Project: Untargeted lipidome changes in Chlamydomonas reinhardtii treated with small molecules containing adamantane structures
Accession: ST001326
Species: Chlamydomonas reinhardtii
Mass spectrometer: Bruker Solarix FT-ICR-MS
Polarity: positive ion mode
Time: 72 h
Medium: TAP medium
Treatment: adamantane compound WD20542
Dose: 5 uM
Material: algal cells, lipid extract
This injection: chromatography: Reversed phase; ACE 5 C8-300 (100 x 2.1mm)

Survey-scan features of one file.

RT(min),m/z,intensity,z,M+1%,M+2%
33.37,765.586,9.4e6,-,-,-
33.39,764.509,1.1e7,1,50,-
33.43,765.605,9.6e6,-,-,-
33.52,738.584,5.3e7,-,-,-
33.63,765.587,1.0e7,-,-,-
33.64,740.592,8.2e6,-,-,-
33.71,739.570,2.8e7,-,-,-
33.80,764.583,2.1e7,1,50,-
33.81,739.569,2.9e7,-,-,-
33.84,740.592,9.1e6,-,-,-
33.85,765.605,9.3e6,-,-,-
33.91,738.567,6.2e7,-,-,-
33.91,369.283,2.1e7,1,10,-
33.91,369.299,8.4e6,-,-,-
33.95,740.572,8.7e6,-,-,-
33.96,740.594,8.3e6,-,-,-
33.99,738.502,3.7e7,-,-,-
34.05,739.505,1.8e7,-,-,-
34.05,369.785,9.0e6,-,-,-
34.06,739.589,2.9e7,1,27,-
34.15,765.604,8.2e6,-,-,-
34.21,738.583,5.7e7,-,-,-
34.43,738.567,5.2e7,-,-,-
34.57,764.585,1.3e7,-,-,-
